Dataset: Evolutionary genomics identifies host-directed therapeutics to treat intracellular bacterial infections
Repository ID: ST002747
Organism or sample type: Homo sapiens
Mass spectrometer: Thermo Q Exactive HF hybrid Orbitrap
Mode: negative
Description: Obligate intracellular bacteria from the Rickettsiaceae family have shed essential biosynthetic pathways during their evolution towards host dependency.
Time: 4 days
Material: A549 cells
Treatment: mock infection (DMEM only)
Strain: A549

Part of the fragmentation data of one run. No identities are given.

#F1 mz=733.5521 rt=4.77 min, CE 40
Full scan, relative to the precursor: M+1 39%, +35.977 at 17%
m/z = 78.958 rel_int = 100
m/z = 150.894 rel_int = 10
m/z = 168.042 rel_int = 20
m/z = 184.154 rel_int = 9
m/z = 301.803 rel_int = 73
m/z = 673.534 rel_int = 63

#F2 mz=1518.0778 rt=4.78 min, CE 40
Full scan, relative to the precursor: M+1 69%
m/z = 151.781 rel_int = 4
m/z = 214.626 rel_int = 4
m/z = 224.069 rel_int = 5
m/z = 243.196 rel_int = 4
m/z = 253.217 rel_int = 100
m/z = 254.220 rel_int = 21
m/z = 279.234 rel_int = 4
m/z = 301.773 rel_int = 7
m/z = 301.813 rel_int = 8
m/z = 714.508 rel_int = 71
m/z = 715.513 rel_int = 55
m/z = 872.389 rel_int = 4
m/z = 1064.725 rel_int = 4
m/z = 1259.767 rel_int = 4

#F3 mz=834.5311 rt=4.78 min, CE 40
m/z = 78.958 rel_int = 84
m/z = 152.995 rel_int = 67
m/z = 208.860 rel_int = 9
m/z = 245.300 rel_int = 9
m/z = 259.838 rel_int = 7
m/z = 283.265 rel_int = 100
m/z = 301.805 rel_int = 28
m/z = 419.257 rel_int = 54
m/z = 429.469 rel_int = 8
m/z = 437.267 rel_int = 28
m/z = 463.229 rel_int = 8
m/z = 583.980 rel_int = 8
m/z = 586.910 rel_int = 8
m/z = 747.492 rel_int = 47

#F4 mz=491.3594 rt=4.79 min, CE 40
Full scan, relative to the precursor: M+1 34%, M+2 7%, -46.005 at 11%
m/z = 55.984 rel_int = 19
m/z = 111.840 rel_int = 18
m/z = 129.888 rel_int = 19
m/z = 136.850 rel_int = 18
m/z = 193.858 rel_int = 20
m/z = 224.930 rel_int = 18
m/z = 284.784 rel_int = 19
m/z = 301.784 rel_int = 100
m/z = 427.819 rel_int = 20
m/z = 443.810 rel_int = 17

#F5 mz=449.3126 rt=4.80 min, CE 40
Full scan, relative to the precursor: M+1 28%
m/z = 53.936 rel_int = 91
m/z = 60.657 rel_int = 99
m/z = 75.741 rel_int = 86
m/z = 106.530 rel_int = 88
m/z = 106.776 rel_int = 87
m/z = 106.838 rel_int = 100
m/z = 121.829 rel_int = 77
m/z = 161.271 rel_int = 95
m/z = 255.967 rel_int = 90

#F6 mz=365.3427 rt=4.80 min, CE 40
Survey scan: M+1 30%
m/z = 55.971 rel_int = 2
m/z = 83.048 rel_int = 2
m/z = 104.972 rel_int = 2
m/z = 301.804 rel_int = 2
m/z = 310.742 rel_int = 2
m/z = 365.342 rel_int = 100

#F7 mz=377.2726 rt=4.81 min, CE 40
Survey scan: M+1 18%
m/z = 173.206 rel_int = 18
m/z = 301.797 rel_int = 100
m/z = 309.662 rel_int = 21
m/z = 315.908 rel_int = 21
m/z = 350.277 rel_int = 20

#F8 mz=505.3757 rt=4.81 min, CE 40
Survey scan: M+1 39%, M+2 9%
m/z = 59.013 rel_int = 100
m/z = 301.776 rel_int = 4
m/z = 445.353 rel_int = 7

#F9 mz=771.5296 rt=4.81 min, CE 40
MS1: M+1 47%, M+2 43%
m/z = 181.086 rel_int = 18
m/z = 249.896 rel_int = 16
m/z = 253.218 rel_int = 100
m/z = 255.231 rel_int = 31
m/z = 279.320 rel_int = 19
m/z = 301.761 rel_int = 21
m/z = 301.797 rel_int = 70
m/z = 305.247 rel_int = 38
m/z = 714.514 rel_int = 34

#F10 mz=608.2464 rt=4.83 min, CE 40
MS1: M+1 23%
m/z = 105.913 rel_int = 9
m/z = 134.151 rel_int = 9
m/z = 283.264 rel_int = 100
m/z = 301.797 rel_int = 44
m/z = 523.531 rel_int = 11
m/z = 608.247 rel_int = 42

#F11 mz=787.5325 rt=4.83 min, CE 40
m/z = 78.958 rel_int = 69
m/z = 152.995 rel_int = 45
m/z = 153.007 rel_int = 8
m/z = 253.218 rel_int = 9
m/z = 281.248 rel_int = 100
m/z = 282.251 rel_int = 55
m/z = 295.264 rel_int = 37
m/z = 301.788 rel_int = 10
m/z = 417.241 rel_int = 16
m/z = 418.247 rel_int = 18
m/z = 539.804 rel_int = 7
m/z = 651.655 rel_int = 7
m/z = 700.500 rel_int = 52
m/z = 787.542 rel_int = 26

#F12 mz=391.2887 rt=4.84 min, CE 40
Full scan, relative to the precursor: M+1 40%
m/z = 59.013 rel_int = 100
m/z = 80.039 rel_int = 4
m/z = 131.170 rel_int = 4
m/z = 301.771 rel_int = 9
m/z = 301.812 rel_int = 7

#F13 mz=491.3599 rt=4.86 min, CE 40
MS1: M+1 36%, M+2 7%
m/z = 54.363 rel_int = 19
m/z = 55.927 rel_int = 21
m/z = 58.502 rel_int = 19
m/z = 59.152 rel_int = 23
m/z = 68.484 rel_int = 26
m/z = 98.453 rel_int = 19
m/z = 121.311 rel_int = 21
m/z = 149.772 rel_int = 20
m/z = 153.080 rel_int = 20
m/z = 301.784 rel_int = 100

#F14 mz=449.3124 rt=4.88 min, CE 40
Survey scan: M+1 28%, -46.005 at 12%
m/z = 65.891 rel_int = 59
m/z = 107.458 rel_int = 67
m/z = 137.067 rel_int = 66
m/z = 159.417 rel_int = 70
m/z = 301.786 rel_int = 100

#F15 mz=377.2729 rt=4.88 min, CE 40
m/z = 103.066 rel_int = 72
m/z = 301.797 rel_int = 100
m/z = 347.174 rel_int = 85
m/z = 349.854 rel_int = 88

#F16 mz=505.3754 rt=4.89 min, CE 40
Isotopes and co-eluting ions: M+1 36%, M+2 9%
m/z = 59.013 rel_int = 100
m/z = 301.775 rel_int = 3
m/z = 331.268 rel_int = 3
m/z = 445.355 rel_int = 6

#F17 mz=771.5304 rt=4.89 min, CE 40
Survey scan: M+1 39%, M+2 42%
m/z = 72.061 rel_int = 29
m/z = 78.958 rel_int = 29
m/z = 84.003 rel_int = 29
m/z = 124.103 rel_int = 27
m/z = 251.202 rel_int = 34
m/z = 253.217 rel_int = 100
m/z = 301.782 rel_int = 44
m/z = 496.115 rel_int = 35
m/z = 714.514 rel_int = 79

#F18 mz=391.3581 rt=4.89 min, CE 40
m/z = 59.013 rel_int = 99
m/z = 76.050 rel_int = 3
m/z = 301.787 rel_int = 6
m/z = 391.358 rel_int = 100

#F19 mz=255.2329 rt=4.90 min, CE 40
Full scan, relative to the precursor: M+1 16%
m/z = 134.095 rel_int = 1
m/z = 255.233 rel_int = 100

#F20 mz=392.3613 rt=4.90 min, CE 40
m/z = 55.011 rel_int = 4
m/z = 59.013 rel_int = 26
m/z = 130.119 rel_int = 3
m/z = 221.276 rel_int = 4
m/z = 296.037 rel_int = 4
m/z = 301.782 rel_int = 6
m/z = 392.362 rel_int = 100

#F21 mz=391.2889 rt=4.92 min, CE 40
m/z = 59.013 rel_int = 100
m/z = 78.885 rel_int = 4
m/z = 108.929 rel_int = 4
m/z = 174.878 rel_int = 4
m/z = 237.256 rel_int = 4
m/z = 301.792 rel_int = 18

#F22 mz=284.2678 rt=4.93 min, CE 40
m/z = 56.652 rel_int = 4
m/z = 72.147 rel_int = 4
m/z = 88.730 rel_int = 4
m/z = 111.230 rel_int = 4
m/z = 184.144 rel_int = 4
m/z = 284.268 rel_int = 100

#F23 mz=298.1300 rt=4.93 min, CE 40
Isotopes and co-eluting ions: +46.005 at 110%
m/z = 60.974 rel_int = 29
m/z = 148.023 rel_int = 7
m/z = 166.033 rel_int = 20
m/z = 184.043 rel_int = 100
m/z = 298.128 rel_int = 9

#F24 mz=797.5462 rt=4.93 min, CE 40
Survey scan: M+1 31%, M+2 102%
m/z = 60.989 rel_int = 35
m/z = 253.217 rel_int = 57
m/z = 260.019 rel_int = 31
m/z = 279.234 rel_int = 79
m/z = 301.770 rel_int = 71
m/z = 301.810 rel_int = 100
m/z = 371.874 rel_int = 44

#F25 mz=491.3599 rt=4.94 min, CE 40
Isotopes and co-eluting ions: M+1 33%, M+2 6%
m/z = 53.914 rel_int = 22
m/z = 138.045 rel_int = 21
m/z = 251.113 rel_int = 23
m/z = 301.797 rel_int = 100

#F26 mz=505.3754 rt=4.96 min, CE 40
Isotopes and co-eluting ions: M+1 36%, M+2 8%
m/z = 59.013 rel_int = 100
m/z = 301.792 rel_int = 3
m/z = 445.354 rel_int = 9

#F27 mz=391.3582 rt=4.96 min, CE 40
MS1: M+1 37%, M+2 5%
m/z = 59.013 rel_int = 53
m/z = 215.955 rel_int = 1
m/z = 301.803 rel_int = 3
m/z = 331.266 rel_int = 2
m/z = 391.358 rel_int = 100

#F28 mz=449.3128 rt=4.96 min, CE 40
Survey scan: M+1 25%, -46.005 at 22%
m/z = 86.026 rel_int = 69
m/z = 105.860 rel_int = 84
m/z = 278.067 rel_int = 79
m/z = 301.795 rel_int = 100
m/z = 352.163 rel_int = 70
m/z = 369.094 rel_int = 75

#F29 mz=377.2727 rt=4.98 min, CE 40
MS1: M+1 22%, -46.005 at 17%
m/z = 91.967 rel_int = 64
m/z = 190.156 rel_int = 63
m/z = 197.068 rel_int = 58
m/z = 301.799 rel_int = 100

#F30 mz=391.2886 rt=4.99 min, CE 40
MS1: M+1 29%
m/z = 59.012 rel_int = 100
m/z = 163.868 rel_int = 3
m/z = 171.973 rel_int = 3
m/z = 301.788 rel_int = 6
m/z = 331.268 rel_int = 4

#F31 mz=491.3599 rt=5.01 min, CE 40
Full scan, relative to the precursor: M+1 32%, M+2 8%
m/z = 128.044 rel_int = 38
m/z = 237.289 rel_int = 37
m/z = 301.768 rel_int = 76
m/z = 301.810 rel_int = 100
m/z = 303.078 rel_int = 37

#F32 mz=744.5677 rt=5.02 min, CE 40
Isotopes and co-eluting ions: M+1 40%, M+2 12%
m/z = 78.958 rel_int = 100
m/z = 92.115 rel_int = 3
m/z = 99.873 rel_int = 4
m/z = 108.074 rel_int = 4
m/z = 122.921 rel_int = 4
m/z = 159.111 rel_int = 3
m/z = 168.042 rel_int = 24
m/z = 254.249 rel_int = 8
m/z = 301.791 rel_int = 7
m/z = 327.233 rel_int = 5
m/z = 370.955 rel_int = 4
m/z = 450.356 rel_int = 3
m/z = 657.491 rel_int = 4
m/z = 687.545 rel_int = 84

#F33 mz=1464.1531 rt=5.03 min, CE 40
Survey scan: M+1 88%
m/z = 168.042 rel_int = 29
m/z = 283.264 rel_int = 4
m/z = 301.782 rel_int = 2
m/z = 673.484 rel_int = 2
m/z = 674.486 rel_int = 2
m/z = 687.546 rel_int = 100
m/z = 760.511 rel_int = 3
m/z = 761.513 rel_int = 3

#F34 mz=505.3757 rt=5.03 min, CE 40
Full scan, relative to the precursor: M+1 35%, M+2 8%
m/z = 59.013 rel_int = 100
m/z = 70.081 rel_int = 2
m/z = 76.003 rel_int = 3
m/z = 301.778 rel_int = 10
m/z = 445.357 rel_int = 6

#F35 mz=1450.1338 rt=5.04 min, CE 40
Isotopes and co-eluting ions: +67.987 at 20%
m/z = 168.042 rel_int = 48
m/z = 169.046 rel_int = 3
m/z = 687.545 rel_int = 100
m/z = 688.549 rel_int = 92
m/z = 747.560 rel_int = 2
m/z = 748.575 rel_int = 4

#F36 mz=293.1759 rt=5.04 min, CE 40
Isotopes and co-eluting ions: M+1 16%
m/z = 71.013 rel_int = 8
m/z = 136.088 rel_int = 24
m/z = 192.115 rel_int = 21
m/z = 193.159 rel_int = 58
m/z = 220.147 rel_int = 50
m/z = 221.154 rel_int = 100
m/z = 236.105 rel_int = 65
m/z = 249.186 rel_int = 24
m/z = 293.177 rel_int = 50

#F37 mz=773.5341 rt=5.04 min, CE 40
m/z = 78.958 rel_int = 20
m/z = 146.123 rel_int = 5
m/z = 152.995 rel_int = 18
m/z = 232.998 rel_int = 6
m/z = 279.234 rel_int = 22
m/z = 281.249 rel_int = 100
m/z = 283.263 rel_int = 11
m/z = 301.806 rel_int = 20
m/z = 307.266 rel_int = 12
m/z = 773.534 rel_int = 53

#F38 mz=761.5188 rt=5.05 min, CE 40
m/z = 59.013 rel_int = 5
m/z = 78.958 rel_int = 100
m/z = 168.042 rel_int = 29
m/z = 687.545 rel_int = 66

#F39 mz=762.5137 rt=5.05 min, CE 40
m/z = 59.013 rel_int = 5
m/z = 78.958 rel_int = 100
m/z = 168.042 rel_int = 28
m/z = 169.045 rel_int = 3
m/z = 687.543 rel_int = 5
m/z = 688.548 rel_int = 57

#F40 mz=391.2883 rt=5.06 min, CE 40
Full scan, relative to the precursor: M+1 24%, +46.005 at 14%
m/z = 59.013 rel_int = 100
m/z = 68.041 rel_int = 5
m/z = 122.005 rel_int = 5
m/z = 129.139 rel_int = 5
m/z = 301.789 rel_int = 9

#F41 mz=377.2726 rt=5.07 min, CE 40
m/z = 193.312 rel_int = 70
m/z = 193.376 rel_int = 67
m/z = 301.789 rel_int = 100

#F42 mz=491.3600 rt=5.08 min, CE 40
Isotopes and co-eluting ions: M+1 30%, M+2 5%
m/z = 113.988 rel_int = 27
m/z = 163.154 rel_int = 30
m/z = 301.777 rel_int = 100
m/z = 391.026 rel_int = 28
m/z = 416.234 rel_int = 31

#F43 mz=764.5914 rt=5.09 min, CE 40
m/z = 59.013 rel_int = 29
m/z = 61.987 rel_int = 6
m/z = 78.958 rel_int = 28
m/z = 168.043 rel_int = 8
m/z = 224.070 rel_int = 3
m/z = 227.201 rel_int = 100
m/z = 255.233 rel_int = 87
m/z = 452.278 rel_int = 3
m/z = 480.313 rel_int = 3
m/z = 689.552 rel_int = 2
m/z = 690.508 rel_int = 57

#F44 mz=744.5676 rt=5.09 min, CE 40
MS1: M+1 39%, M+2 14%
m/z = 78.958 rel_int = 100
m/z = 122.984 rel_int = 6
m/z = 168.042 rel_int = 27
m/z = 273.068 rel_int = 4
m/z = 288.894 rel_int = 5
m/z = 294.103 rel_int = 5
m/z = 301.796 rel_int = 24
m/z = 375.232 rel_int = 8
m/z = 657.489 rel_int = 8
m/z = 687.545 rel_int = 100

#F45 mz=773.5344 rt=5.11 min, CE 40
m/z = 61.987 rel_int = 2
m/z = 78.958 rel_int = 31
m/z = 85.948 rel_int = 3
m/z = 96.969 rel_int = 2
m/z = 152.995 rel_int = 22
m/z = 171.006 rel_int = 4
m/z = 255.233 rel_int = 6
m/z = 279.233 rel_int = 100
m/z = 279.268 rel_int = 3
m/z = 281.249 rel_int = 54
m/z = 283.264 rel_int = 43
m/z = 307.264 rel_int = 12
m/z = 419.254 rel_int = 3
m/z = 773.534 rel_int = 71

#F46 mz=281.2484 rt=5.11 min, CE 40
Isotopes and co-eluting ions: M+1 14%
m/z = 70.311 rel_int = 1
m/z = 281.249 rel_int = 100

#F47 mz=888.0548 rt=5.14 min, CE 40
m/z = 78.958 rel_int = 100
m/z = 96.968 rel_int = 22
m/z = 152.995 rel_int = 29
m/z = 223.001 rel_int = 9
m/z = 241.012 rel_int = 45
m/z = 259.022 rel_int = 3
m/z = 281.250 rel_int = 3
m/z = 283.264 rel_int = 71
m/z = 284.267 rel_int = 5
m/z = 305.249 rel_int = 42
m/z = 306.254 rel_int = 3
m/z = 307.266 rel_int = 3
m/z = 419.258 rel_int = 7
m/z = 581.306 rel_int = 7

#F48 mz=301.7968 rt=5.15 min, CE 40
m/z = 65.938 rel_int = 89
m/z = 170.140 rel_int = 89
m/z = 203.099 rel_int = 100

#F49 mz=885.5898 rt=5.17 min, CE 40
m/z = 78.958 rel_int = 100
m/z = 96.968 rel_int = 17
m/z = 152.995 rel_int = 22
m/z = 223.002 rel_int = 7
m/z = 241.012 rel_int = 35
m/z = 281.248 rel_int = 8
m/z = 283.264 rel_int = 47
m/z = 303.232 rel_int = 16
m/z = 305.248 rel_int = 9
m/z = 319.264 rel_int = 17
m/z = 403.261 rel_int = 15
m/z = 419.256 rel_int = 10
m/z = 581.308 rel_int = 6
m/z = 599.322 rel_int = 5

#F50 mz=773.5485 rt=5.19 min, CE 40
m/z = 78.958 rel_int = 100
m/z = 152.995 rel_int = 10
m/z = 168.043 rel_int = 14
m/z = 227.202 rel_int = 19
m/z = 253.217 rel_int = 83
m/z = 255.233 rel_int = 53
m/z = 279.233 rel_int = 17
m/z = 281.248 rel_int = 60
m/z = 301.791 rel_int = 10
m/z = 403.264 rel_int = 16
m/z = 404.263 rel_int = 16
m/z = 686.522 rel_int = 18
m/z = 713.559 rel_int = 17
m/z = 716.524 rel_int = 61

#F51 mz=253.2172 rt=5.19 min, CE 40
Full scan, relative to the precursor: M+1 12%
m/z = 220.744 rel_int = 1
m/z = 253.217 rel_int = 100

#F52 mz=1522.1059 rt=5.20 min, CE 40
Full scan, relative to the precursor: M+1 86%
m/z = 168.042 rel_int = 2
m/z = 227.201 rel_int = 10
m/z = 253.217 rel_int = 57
m/z = 255.233 rel_int = 32
m/z = 281.248 rel_int = 12
m/z = 716.525 rel_int = 100
m/z = 790.561 rel_int = 2

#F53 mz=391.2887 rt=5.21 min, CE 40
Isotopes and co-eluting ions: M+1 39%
m/z = 59.013 rel_int = 100
m/z = 102.000 rel_int = 5
m/z = 253.028 rel_int = 5
m/z = 301.784 rel_int = 40

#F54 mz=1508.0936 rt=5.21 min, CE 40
m/z = 168.042 rel_int = 3
m/z = 224.069 rel_int = 3
m/z = 227.201 rel_int = 13
m/z = 253.217 rel_int = 78
m/z = 254.220 rel_int = 17
m/z = 255.233 rel_int = 41
m/z = 256.237 rel_int = 8
m/z = 281.249 rel_int = 17
m/z = 282.253 rel_int = 5
m/z = 301.795 rel_int = 5
m/z = 716.525 rel_int = 100
m/z = 717.528 rel_int = 86
m/z = 776.548 rel_int = 7
m/z = 777.546 rel_int = 4

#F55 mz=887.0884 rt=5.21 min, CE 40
m/z = 78.958 rel_int = 100
m/z = 96.968 rel_int = 26
m/z = 119.156 rel_int = 3
m/z = 152.995 rel_int = 20
m/z = 221.885 rel_int = 4
m/z = 223.001 rel_int = 7
m/z = 241.012 rel_int = 43
m/z = 259.021 rel_int = 3
m/z = 283.264 rel_int = 58
m/z = 301.786 rel_int = 17
m/z = 305.249 rel_int = 43
m/z = 419.258 rel_int = 13
m/z = 581.309 rel_int = 12

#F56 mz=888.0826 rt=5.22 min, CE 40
m/z = 78.958 rel_int = 100
m/z = 96.968 rel_int = 23
m/z = 152.995 rel_int = 24
m/z = 223.001 rel_int = 8
m/z = 241.011 rel_int = 41
m/z = 242.014 rel_int = 3
m/z = 283.264 rel_int = 63
m/z = 283.299 rel_int = 3
m/z = 284.268 rel_int = 15
m/z = 305.248 rel_int = 37
m/z = 306.251 rel_int = 9
m/z = 419.257 rel_int = 9
m/z = 581.310 rel_int = 7
m/z = 582.315 rel_int = 3

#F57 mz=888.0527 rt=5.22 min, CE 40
m/z = 78.958 rel_int = 100
m/z = 96.968 rel_int = 22
m/z = 152.995 rel_int = 26
m/z = 223.001 rel_int = 9
m/z = 241.012 rel_int = 47
m/z = 242.015 rel_int = 3
m/z = 259.022 rel_int = 4
m/z = 283.264 rel_int = 64
m/z = 284.269 rel_int = 5
m/z = 301.779 rel_int = 3
m/z = 305.249 rel_int = 45
m/z = 306.253 rel_int = 7
m/z = 419.256 rel_int = 11
m/z = 581.311 rel_int = 13

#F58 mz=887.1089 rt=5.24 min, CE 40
m/z = 78.958 rel_int = 100
m/z = 96.968 rel_int = 24
m/z = 152.995 rel_int = 26
m/z = 215.954 rel_int = 4
m/z = 223.001 rel_int = 5
m/z = 241.011 rel_int = 52
m/z = 259.022 rel_int = 5
m/z = 283.264 rel_int = 82
m/z = 301.803 rel_int = 6
m/z = 305.249 rel_int = 57
m/z = 419.256 rel_int = 13
m/z = 581.310 rel_int = 11
m/z = 599.328 rel_int = 3
m/z = 701.951 rel_int = 4

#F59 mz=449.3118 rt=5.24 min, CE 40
m/z = 142.994 rel_int = 53
m/z = 209.925 rel_int = 47
m/z = 301.781 rel_int = 100
m/z = 301.814 rel_int = 60

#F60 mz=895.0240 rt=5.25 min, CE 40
m/z = 90.947 rel_int = 70
m/z = 94.976 rel_int = 73
m/z = 242.826 rel_int = 78
m/z = 301.800 rel_int = 100
m/z = 469.685 rel_int = 86
m/z = 521.102 rel_int = 87
m/z = 564.470 rel_int = 77
